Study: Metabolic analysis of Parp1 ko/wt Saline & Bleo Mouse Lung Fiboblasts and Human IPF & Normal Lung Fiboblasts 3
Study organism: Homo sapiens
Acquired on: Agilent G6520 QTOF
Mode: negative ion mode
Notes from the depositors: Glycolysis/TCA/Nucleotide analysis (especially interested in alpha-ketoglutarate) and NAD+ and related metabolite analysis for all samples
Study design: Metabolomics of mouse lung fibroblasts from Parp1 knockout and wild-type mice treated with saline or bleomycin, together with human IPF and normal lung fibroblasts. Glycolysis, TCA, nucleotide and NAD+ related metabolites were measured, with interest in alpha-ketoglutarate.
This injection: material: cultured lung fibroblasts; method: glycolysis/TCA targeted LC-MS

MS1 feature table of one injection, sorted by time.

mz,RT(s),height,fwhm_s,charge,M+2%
654.542,98,2.8e3,9,-,-
727.548,98,2.2e3,8,1,-
600.508,98,2.1e3,8,-,-
626.514,98,2.0e3,8,-,-
297.046,98,1.4e3,9,-,-
603.473,98,1.3e3,11,-,-
656.553,98,1.1e3,5,-,-
602.505,98,1.1e3,4,-,-
723.514,98,8.1e2,9,1,-
271.086,98,7.4e2,28,-,-
406.315,99,9.4e2,11,-,-
167.039,99,8.2e2,6,-,-
386.819,99,7.2e2,28,-,-
463.302,100,2.6e3,8,1,-
465.317,100,1.5e3,7,1,-
387.274,100,1.2e3,7,-,-
208.069,100,1.1e3,19,-,-
414.272,100,9.1e2,11,-,-
166.039,100,8.9e2,9,-,-
796.024,100,7.5e2,22,-,-
473.217,101,2.2e3,7,-,-
391.261,101,1.5e3,6,1,-
417.315,101,1.4e3,9,-,-
365.249,101,8.0e2,6,-,-
842.555,102,2.4e3,5,1,-
844.577,102,1.7e3,5,-,-
741.506,106,9.1e2,6,-,-
706.625,107,9.8e2,9,-,-
517.289,107,7.5e2,12,-,-
177.041,107,7.3e2,14,-,-
846.604,108,1.6e3,6,-,-
627.495,108,1.1e3,5,-,-
560.329,110,2.8e3,15,-,-
561.324,110,1.5e3,18,-,-
171.101,110,8.9e2,17,-,-
508.338,111,1.6e3,13,-,-
528.286,111,1.4e3,15,1,-
409.234,111,1.2e3,23,-,-
742.508,111,1.1e3,11,-,-
585.360,111,9.0e2,12,-,-
588.264,111,7.5e2,9,-,-
588.257,112,8.7e2,10,-,-
526.317,112,8.7e2,6,-,-
540.340,112,8.2e2,13,-,-
584.365,113,3.1e3,17,-,-
552.328,113,2.3e3,16,-,-
908.052,113,1.6e3,38,1,-
253.093,114,2.7e3,12,-,-
537.267,114,7.8e2,9,-,-
867.182,115,7.6e2,9,-,-
862.565,116,1.5e3,7,1,-
829.585,116,1.0e3,3,-,-
422.143,116,1.0e3,13,-,-
553.330,116,9.6e2,16,-,-
568.362,116,9.1e2,10,-,-
392.258,116,9.0e2,9,-,-
868.185,116,7.6e2,9,-,-
671.265,117,1.1e3,6,-,-
451.173,117,7.8e2,9,-,-
890.591,118,2.4e3,16,1,-
888.567,118,1.3e3,11,-,-
367.239,118,9.9e2,10,-,-
392.265,119,1.2e3,9,-,-
888.577,119,1.2e3,8,-,-
878.613,119,1.1e3,8,-,-
982.300,119,9.0e2,8,-,-
812.545,119,8.8e2,8,-,-
880.614,119,8.4e2,16,-,-
896.637,120,3.0e3,18,1,30
736.521,120,2.7e3,14,-,-
780.566,120,2.5e3,6,-,-
1062.017,120,2.4e3,26,-,-
832.614,120,2.2e3,20,-,-
1017.222,120,7.7e2,6,-,-
571.466,121,1.7e3,9,-,-
617.491,121,8.1e2,9,-,-
632.495,122,2.7e3,24,-,-
314.078,122,1.8e3,15,-,-
744.557,123,3.3e3,21,1,-
576.486,123,2.2e3,11,-,-
803.593,123,2.0e3,19,-,-
583.512,123,1.8e3,23,-,-
224.030,123,1.5e3,12,-,-
834.609,123,1.3e3,10,-,-
734.539,124,3.1e3,23,1,-
661.515,124,2.7e3,21,-,-
849.635,124,2.6e3,17,-,-
633.447,124,2.6e3,22,-,-
857.675,124,2.3e3,17,1,105
626.707,124,2.0e3,23,-,-
637.521,124,1.8e3,21,-,-
636.460,124,1.5e3,8,-,-
641.535,124,1.5e3,18,-,-
615.521,124,1.4e3,28,-,-
648.462,124,1.2e3,24,-,-
608.548,124,8.1e2,7,-,-
754.610,125,3.2e3,16,1,43
690.583,125,3.0e3,11,-,-
614.531,125,2.6e3,29,-,-
639.545,125,2.5e3,15,-,-
787.602,125,2.3e3,23,-,-
613.526,125,2.2e3,18,-,-
593.568,125,2.2e3,23,-,-
800.646,125,2.1e3,21,-,-
697.615,125,1.6e3,10,-,-
584.512,125,1.4e3,24,-,-
757.592,125,1.4e3,15,-,-
813.663,125,1.2e3,9,-,-
607.425,125,1.2e3,20,-,-
886.697,125,9.9e2,11,1,-
717.556,126,3.4e3,17,-,-
812.679,126,3.1e3,20,-,-
665.594,126,3.0e3,12,-,-
786.607,126,2.6e3,20,-,-
621.441,126,2.5e3,19,-,-
695.310,126,2.5e3,34,-,-
719.553,126,2.2e3,13,-,-
797.618,126,2.1e3,15,-,-
562.519,126,2.0e3,21,1,-
663.520,126,1.6e3,21,-,-
757.604,126,1.3e3,7,-,-
785.642,126,9.6e2,5,-,-
835.616,126,8.6e2,7,-,-
720.645,127,3.1e3,22,1,-
358.295,127,2.4e3,26,-,-
627.714,127,2.3e3,12,-,-
625.701,127,2.3e3,23,-,-
1176.234,127,2.0e3,28,1,-
856.664,127,1.7e3,16,-,-
860.677,127,1.4e3,16,-,-
636.570,127,1.4e3,6,-,-
297.049,127,1.4e3,9,-,-
568.511,127,1.3e3,10,-,-
582.513,128,3.4e3,24,-,-
696.625,128,2.9e3,20,-,-
305.247,128,2.7e3,23,-,-
632.592,128,2.7e3,23,1,-
327.232,128,2.0e3,28,-,-
735.641,128,2.0e3,18,-,-
280.240,128,1.9e3,11,-,-
736.666,128,1.9e3,20,-,-
386.326,128,1.8e3,26,-,-
241.058,128,1.7e3,18,-,-
443.330,128,1.7e3,27,-,-
818.306,128,1.4e3,17,-,-
863.647,128,1.0e3,8,-,-
493.350,128,9.8e2,25,-,-
578.538,128,9.2e2,16,-,-
307.264,128,7.3e2,7,-,-
888.698,128,7.2e2,6,-,-
828.646,129,3.5e3,18,1,-
647.461,129,3.0e3,23,-,-
309.222,129,2.8e3,21,-,-
590.540,129,2.5e3,19,-,-
441.308,129,2.4e3,23,-,-
798.632,129,2.1e3,10,-,-
712.623,129,2.1e3,14,-,-
430.374,129,2.0e3,26,-,-
336.326,129,1.9e3,21,-,-
643.567,129,1.8e3,11,-,-
227.201,129,1.8e3,32,-,-
541.364,129,1.6e3,32,-,-
635.607,129,1.6e3,21,-,-
331.263,129,1.5e3,20,-,-
515.345,129,1.4e3,14,-,-
435.272,129,1.3e3,13,-,-
606.573,129,1.1e3,9,-,-
491.340,129,9.8e2,21,-,-
697.506,130,1.8e3,27,-,-
780.026,130,1.4e3,45,-,-
855.633,130,1.1e3,10,-,-
543.379,130,1.1e3,11,-,-
360.306,130,1.0e3,12,-,-
309.271,130,9.7e2,7,-,-
851.606,131,1.3e3,17,-,-
415.484,131,8.3e2,8,-,-
329.246,132,1.7e3,24,-,-
591.542,132,1.2e3,15,-,-
348.275,132,1.1e3,21,-,-
603.346,132,1.1e3,34,-,-
388.280,133,1.5e3,30,-,-
626.348,133,1.4e3,18,-,-
696.314,133,1.3e3,30,-,-
443.244,134,3.1e3,21,1,-
634.610,134,3.0e3,20,-,-
217.007,134,2.9e3,10,-,-
304.235,134,2.8e3,20,-,-
643.559,134,1.6e3,11,-,-
296.079,134,1.1e3,9,-,-
709.923,134,1.0e3,13,-,-
627.707,135,1.5e3,12,-,-
753.563,135,1.4e3,13,-,-
515.350,135,1.0e3,9,-,-
310.226,135,9.4e2,6,-,-
446.364,135,8.9e2,14,-,-
134.046,136,3.1e3,17,-,-
447.192,136,3.1e3,23,-,-
185.111,136,2.5e3,28,-,-
440.306,136,2.4e3,26,-,-
373.294,136,1.8e3,27,-,-
